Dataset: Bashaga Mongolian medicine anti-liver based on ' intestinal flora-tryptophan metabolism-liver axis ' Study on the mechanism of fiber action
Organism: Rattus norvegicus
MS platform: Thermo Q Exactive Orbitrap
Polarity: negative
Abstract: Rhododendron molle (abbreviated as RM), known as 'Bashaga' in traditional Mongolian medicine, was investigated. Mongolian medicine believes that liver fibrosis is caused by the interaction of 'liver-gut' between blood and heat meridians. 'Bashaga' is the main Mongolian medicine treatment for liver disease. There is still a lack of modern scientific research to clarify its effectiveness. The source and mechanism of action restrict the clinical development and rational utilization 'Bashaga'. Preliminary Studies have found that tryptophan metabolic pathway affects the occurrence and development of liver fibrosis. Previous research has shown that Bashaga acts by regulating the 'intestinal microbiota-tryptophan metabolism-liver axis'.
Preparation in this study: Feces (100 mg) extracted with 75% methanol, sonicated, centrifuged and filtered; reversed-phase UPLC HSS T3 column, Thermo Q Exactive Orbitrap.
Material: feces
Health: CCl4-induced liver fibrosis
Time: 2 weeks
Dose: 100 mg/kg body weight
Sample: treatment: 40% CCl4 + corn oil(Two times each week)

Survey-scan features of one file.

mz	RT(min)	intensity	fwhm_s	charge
584.212	6.91	2.4e5	11	1
620.191	6.91	2.4e5	13	1
102.947	6.91	2.0e5	52	-
489.348	6.91	1.8e5	15	-
467.247	6.91	1.8e5	13	-
423.312	6.91	1.3e5	9	-
120.898	6.91	1.1e5	50	-
465.286	6.91	7.4e4	13	-
538.273	6.91	7.0e4	9	-
659.419	6.91	6.5e4	9	-
514.291	6.91	6.5e4	13	-
299.259	6.91	6.1e4	9	-
362.875	6.91	5.8e4	48	-
648.184	6.91	5.5e4	13	-
507.314	6.91	4.9e4	26	-
155.896	6.91	4.0e4	28	-
561.342	6.91	4.0e4	17	-
556.349	6.94	5.0e5	24	1
476.278	6.94	2.9e5	9	-
481.353	6.94	2.5e5	13	1
433.332	6.94	2.2e5	11	-
255.822	6.94	1.7e5	20	-
509.294	6.94	1.6e5	22	-
621.400	6.94	1.6e5	11	-
225.926	6.94	1.4e5	20	-
337.169	6.94	1.1e5	9	-
178.833	6.94	1.0e5	17	-
221.842	6.94	7.9e4	20	-
529.284	6.94	7.4e4	13	-
207.836	6.94	6.6e4	17	-
329.233	6.94	6.0e4	9	-
153.867	6.94	5.9e4	35	-
531.331	6.94	5.6e4	11	-
419.280	6.94	5.6e4	28	-
320.886	6.94	5.5e4	41	-
325.238	6.94	4.8e4	13	-
127.869	6.94	4.2e4	13	-
490.353	6.98	6.2e5	9	1
441.301	6.98	3.3e5	11	1
224.826	6.98	2.7e5	22	-
222.829	6.98	2.6e5	20	-
207.918	6.98	2.3e5	48	-
467.337	6.98	2.3e5	9	1
257.819	6.98	1.6e5	20	-
494.357	6.98	1.5e5	35	-
427.285	6.98	1.4e5	15	-
243.196	6.98	1.1e5	7	-
219.845	6.98	1.0e5	26	-
129.974	6.98	8.7e4	52	-
257.212	6.98	7.9e4	15	-
491.374	6.98	6.8e4	17	-
363.254	6.98	6.1e4	9	-
205.839	6.98	5.9e4	15	-
259.816	6.98	5.6e4	13	-
207.930	6.98	5.5e4	15	-
637.431	6.98	5.3e4	41	-
563.268	6.98	5.2e4	9	-
188.932	6.98	5.1e4	48	-
421.296	6.98	4.4e4	13	-
359.224	6.98	4.2e4	19	-
192.928	6.98	3.7e4	20	-
215.868	6.98	3.4e4	11	-
186.897	7.02	6.0e5	52	-
170.883	7.02	5.2e5	52	-
213.916	7.02	4.8e5	17	-
537.325	7.02	3.6e5	32	1
224.908	7.02	3.6e5	58	-
103.919	7.02	3.4e5	20	-
209.948	7.02	3.2e5	15	1
240.902	7.02	2.1e5	20	-
188.894	7.02	2.1e5	22	-
587.322	7.02	2.0e5	11	-
112.984	7.02	1.9e5	52	-
163.928	7.02	1.4e5	50	-
431.316	7.02	1.2e5	13	-
307.856	7.02	1.2e5	17	-
518.320	7.02	1.2e5	11	-
166.891	7.02	1.1e5	48	-
193.815	7.02	1.1e5	22	-
215.880	7.02	9.7e4	22	-
324.846	7.02	8.2e4	15	-
443.280	7.02	8.1e4	22	-
426.294	7.02	6.7e4	22	-
178.915	7.02	6.5e4	60	-
488.309	7.02	6.0e4	43	-
244.897	7.02	5.7e4	13	-
258.916	7.02	5.5e4	11	-
549.252	7.02	4.7e4	15	-
231.943	7.02	4.2e4	32	-
158.977	7.02	4.1e4	15	-
374.244	7.02	3.8e4	15	-
246.895	7.02	3.8e4	15	-
184.901	7.02	3.7e4	15	-
182.918	7.02	3.7e4	28	-
124.890	7.05	6.2e5	50	-
149.912	7.05	3.4e5	20	-
239.903	7.05	3.4e5	17	-
473.363	7.05	3.4e5	9	-
549.344	7.05	2.8e5	13	-
249.149	7.05	2.8e5	9	-
323.222	7.05	2.3e5	9	-
212.884	7.05	2.1e5	56	-
180.918	7.05	1.9e5	52	-
193.910	7.05	1.8e5	17	-
237.222	7.05	1.6e5	9	-
336.858	7.05	1.6e5	20	-
604.194	7.05	1.6e5	9	-
606.191	7.05	1.5e5	9	-
247.892	7.05	1.4e5	15	-
489.359	7.05	1.3e5	13	-
502.325	7.05	1.2e5	9	-
176.836	7.05	1.1e5	20	-
213.882	7.05	1.0e5	20	-
534.306	7.05	9.7e4	15	1
226.823	7.05	9.3e4	15	-
104.927	7.05	9.3e4	48	-
612.331	7.05	9.2e4	9	-
349.238	7.05	8.1e4	9	-
494.320	7.05	6.9e4	30	-
476.309	7.05	6.6e4	17	-
218.876	7.05	6.1e4	20	-
118.926	7.05	5.8e4	22	-
343.249	7.05	5.0e4	9	-
308.864	7.05	5.0e4	37	-
503.320	7.05	4.7e4	9	-
212.987	7.05	4.5e4	13	-
306.815	7.05	4.5e4	9	-
528.307	7.05	4.5e4	9	-
196.926	7.05	4.0e4	11	-
144.864	7.05	3.5e4	13	-
217.877	7.05	3.3e4	11	-
564.331	7.09	6.4e5	9	1
201.801	7.09	2.3e5	63	-
333.207	7.09	1.5e5	9	-
146.922	7.09	7.1e4	20	-
393.265	7.09	7.1e4	13	-
100.932	7.09	6.8e4	28	-
521.258	7.09	6.2e4	9	-
196.811	7.09	4.8e4	13	-
226.908	7.09	4.3e4	22	-
496.282	7.09	3.6e4	13	-
209.833	7.09	3.2e4	11	-
588.330	7.13	4.1e5	7	-
429.300	7.13	2.7e5	7	-
557.313	7.13	2.5e5	23	-
677.335	7.13	1.5e5	7	-
405.264	7.13	1.5e5	11	-
144.922	7.13	1.1e5	20	-
451.306	7.13	1.1e5	39	-
201.905	7.13	4.2e4	30	-
455.316	7.16	2.7e5	7	-
603.262	7.16	2.1e5	7	-
499.309	7.20	6.3e5	15	-
325.184	7.20	1.6e5	19	-
187.941	7.23	3.1e5	12	-
511.272	7.26	6.5e5	12	-
489.215	7.26	3.8e5	14	-
551.303	7.26	2.8e5	12	-
527.304	7.26	2.5e5	14	-
495.309	7.26	2.3e5	14	-
454.281	7.30	6.6e5	14	-
231.931	7.30	6.1e5	10	-
160.024	7.30	5.9e5	17	-
501.321	7.30	5.9e5	12	-
487.101	7.30	5.7e5	10	-
371.189	7.30	5.5e5	14	-
475.306	7.30	4.9e5	12	-
883.501	7.30	4.8e5	12	-
313.238	7.30	4.8e5	14	-
873.545	7.30	4.3e5	10	-
453.321	7.30	2.7e5	17	-
865.613	7.30	2.6e5	10	-
525.288	7.30	2.4e5	12	-
479.374	7.33	5.9e5	30	1
523.364	7.33	3.9e5	14	-
511.308	7.33	3.7e5	14	-
477.321	7.33	3.5e5	8	-
126.904	7.33	3.4e5	12	-
508.199	7.37	4.4e5	9	-
544.177	7.37	3.1e5	6	-
527.261	7.37	2.4e5	13	1
475.248	7.37	1.9e5	9	-
556.121	7.37	1.8e5	9	-
516.149	7.40	5.3e5	13	1
170.883	7.40	4.5e5	46	-
542.369	7.40	4.2e5	9	1
552.127	7.40	3.9e5	21	1
134.864	7.40	3.6e5	33	-
559.197	7.40	3.6e5	9	-
164.835	7.40	3.6e5	11	-
191.854	7.40	2.5e5	13	-
145.861	7.40	2.3e5	17	-
552.108	7.40	2.2e5	6	-
514.134	7.40	2.1e5	6	-
185.865	7.40	2.1e5	13	-
576.187	7.40	1.9e5	6	-
136.862	7.40	1.5e5	17	-
537.215	7.40	1.3e5	11	-
104.927	7.40	1.3e5	44	-
434.052	7.40	1.3e5	11	-
635.322	7.40	1.3e5	9	-
516.131	7.40	1.2e5	6	-
521.242	7.40	1.1e5	6	-
159.878	7.40	1.1e5	6	-
363.254	7.40	9.6e4	9	-
505.263	7.40	8.4e4	9	-
126.880	7.40	7.9e4	13	-
124.890	7.44	4.1e5	63	-
337.205	7.44	3.6e5	11	-
607.330	7.44	3.1e5	11	-
212.884	7.44	1.5e5	61	-
509.294	7.44	1.4e5	13	-
293.176	7.44	1.2e5	90	-
293.212	7.44	1.1e5	11	-
309.171	7.44	1.1e5	74	-
825.622	7.44	1.0e5	7	-
176.034	7.44	7.7e4	11	-
567.389	7.44	6.4e4	26	-
613.377	7.44	6.3e4	22	-
553.284	7.44	5.6e4	11	-
159.886	7.44	5.3e4	11	-
534.306	7.44	4.9e4	15	-
415.281	7.48	4.8e5	9	-
511.363	7.48	1.3e5	9	-
427.321	7.48	1.3e5	7	-
364.253	7.48	1.0e5	9	-
608.284	7.48	8.6e4	11	-
552.307	7.48	8.5e4	24	-
476.346	7.48	8.5e4	9	-
216.012	7.48	8.3e4	116	-
195.138	7.48	8.1e4	42	-
199.886	7.48	5.9e4	9	-
535.328	7.48	3.8e4	17	-
616.157	7.51	5.7e5	9	1
601.246	7.51	5.7e5	9	1
635.226	7.51	4.5e5	9	1
608.207	7.51	4.3e5	9	1
540.293	7.51	4.1e5	7	-
501.321	7.51	3.9e5	11	1
309.207	7.51	3.8e5	15	-
441.301	7.51	3.4e5	11	1
567.364	7.51	2.5e5	9	-
463.343	7.51	2.2e5	28	1
174.955	7.51	2.2e5	55	-
618.235	7.51	2.2e5	7	-
293.248	7.51	2.0e5	13	-
337.238	7.51	1.1e5	13	-
591.291	7.51	9.1e4	9	-
362.875	7.51	7.1e4	50	-
626.186	7.51	6.5e4	7	-
543.169	7.51	6.2e4	11	-
505.300	7.51	5.7e4	9	-
627.483	7.51	5.6e4	7	-
479.337	7.55	3.9e5	20	1
379.285	7.55	3.6e5	7	-
448.315	7.55	1.7e5	13	-
433.296	7.55	1.5e5	13	-
457.297	7.55	1.2e5	15	-
519.332	7.55	1.0e5	20	-
215.880	7.55	9.3e4	57	-
431.279	7.55	8.9e4	11	-
239.128	7.55	8.8e4	85	-
437.269	7.55	7.8e4	11	-
826.627	7.55	6.5e4	11	-
423.275	7.55	5.7e4	15	-
473.290	7.55	5.4e4	35	-
524.367	7.55	5.2e4	59	-
477.285	7.55	4.9e4	11	-
537.379	7.55	4.9e4	17	-
467.300	7.55	4.3e4	15	-
471.276	7.55	4.2e4	13	-
501.284	7.55	3.7e4	11	-
603.263	7.59	1.2e5	7	-
525.321	7.59	1.1e5	17	-
171.019	7.59	9.6e4	113	-
620.171	7.59	7.0e4	15	-
423.296	7.59	7.0e4	11	-
259.816	7.59	6.8e4	63	-
491.301	7.59	4.3e4	31	-
569.314	7.59	3.9e4	28	-
401.088	7.59	3.4e4	37	-
170.870	7.59	3.2e4	37	-
510.325	7.62	1.7e5	9	1
461.291	7.62	7.0e4	11	-
504.340	7.62	6.5e4	11	-
535.273	7.66	6.1e5	15	1
277.144	7.66	2.3e5	7	-
471.347	7.66	2.3e5	9	-
103.919	7.66	2.1e5	63	-
291.160	7.66	1.1e5	13	-
225.926	7.66	7.9e4	46	-
351.184	7.66	7.1e4	9	-
476.346	7.66	6.8e4	63	-
533.257	7.66	6.4e4	11	-
146.960	7.66	4.9e4	70	-
340.203	7.66	4.6e4	63	-
226.801	7.66	3.6e4	31	-
705.432	7.66	3.6e4	28	-
186.897	7.69	4.3e5	61	-
224.908	7.69	4.1e5	70	-
396.092	7.69	4.0e5	9	1
371.152	7.69	4.0e5	9	1
213.916	7.69	3.2e5	50	-
347.222	7.69	3.1e5	9	-
491.338	7.69	2.7e5	17	-
239.903	7.69	2.2e5	50	-
149.912	7.69	1.9e5	39	-
373.205	7.69	1.8e5	13	-
163.928	7.69	1.5e5	105	-
188.894	7.69	1.5e5	46	-
449.291	7.69	1.3e5	13	1
552.203	7.69	1.3e5	9	-
339.215	7.69	1.2e5	7	-
529.315	7.69	1.2e5	13	-
653.372	7.69	1.2e5	11	-
193.910	7.69	1.0e5	50	-
354.150	7.69	9.3e4	7	-
455.246	7.69	8.6e4	20	-
390.127	7.69	7.7e4	7	-
363.221	7.69	7.3e4	11	-
561.251	7.69	6.3e4	9	-
416.150	7.69	6.0e4	11	-
497.348	7.69	4.1e4	50	-
523.272	7.69	3.9e4	44	-
262.858	7.69	3.3e4	24	-
477.358	7.73	5.6e5	13	1
333.204	7.73	2.4e5	9	-
634.204	7.73	1.9e5	9	-
636.201	7.73	1.5e5	9	-
598.228	7.73	1.4e5	9	-
548.341	7.73	8.9e4	9	-
411.147	7.73	7.7e4	9	-
503.300	7.73	5.4e4	28	-
535.364	7.73	5.2e4	35	-
545.346	7.73	4.4e4	22	-
123.893	7.73	4.1e4	39	-
237.061	7.73	3.6e4	33	-
359.223	7.73	3.4e4	11	-
521.294	7.77	6.0e5	13	1
587.322	7.77	3.4e5	7	-
475.306	7.77	2.2e5	11	1
564.332	7.77	2.0e5	13	-
725.395	7.77	1.9e5	9	-
699.380	7.77	1.9e5	17	1
573.379	7.77	1.8e5	9	-
525.289	7.77	1.1e5	15	-
403.285	7.77	8.0e4	9	-
389.237	7.77	6.8e4	13	-
444.320	7.77	3.8e4	13	-
373.238	7.77	3.4e4	13	-
112.998	7.77	3.3e4	122	-
519.368	7.77	3.2e4	13	-
279.233	7.80	5.1e5	9	1
323.222	7.80	3.7e5	9	-
580.327	7.80	2.2e5	18	1
209.948	7.80	1.8e5	44	-
431.316	7.80	1.7e5	31	1
445.332	7.80	1.2e5	26	1
307.856	7.80	1.0e5	61	-
237.222	7.80	9.2e4	7	-
519.242	7.80	8.1e4	9	-
136.909	7.80	6.4e4	85	-
481.298	7.80	5.9e4	15	-
427.285	7.80	5.7e4	20	-
257.212	7.80	4.8e4	31	-
525.379	7.80	4.0e4	26	-
454.325	7.80	3.6e4	33	-
196.906	7.80	3.6e4	24	-
415.249	7.80	3.4e4	11	-
158.977	7.80	3.1e4	13	-
537.325	7.84	6.0e5	13	1
222.829	7.84	3.2e5	59	-
224.826	7.84	3.1e5	59	-
201.801	7.84	2.3e5	66	-
176.836	7.84	1.1e5	61	-
178.833	7.84	1.0e5	59	-
226.823	7.84	9.8e4	31	-
298.238	7.84	9.5e4	9	-
193.815	7.84	9.3e4	37	-
569.405	7.84	8.1e4	11	-
324.846	7.84	8.0e4	44	-
144.942	7.84	6.1e4	68	-
494.320	7.84	4.5e4	20	-
180.830	7.84	3.9e4	52	-
554.333	7.84	3.9e4	44	-
247.898	7.84	3.4e4	66	-
389.921	7.84	3.2e4	15	-
557.320	7.88	3.8e5	7	-
255.822	7.88	1.8e5	88	-
480.309	7.88	1.8e5	7	1
219.845	7.88	1.5e5	48	-
351.254	7.88	1.2e5	15	-
536.113	7.88	1.1e5	11	-
534.116	7.88	9.7e4	11	-
612.260	7.88	8.9e4	7	-
191.945	7.88	6.7e4	44	-
249.848	7.88	5.8e4	44	-
571.327	7.88	5.4e4	11	-
209.833	7.88	4.5e4	90	-
320.886	7.88	3.9e4	31	-
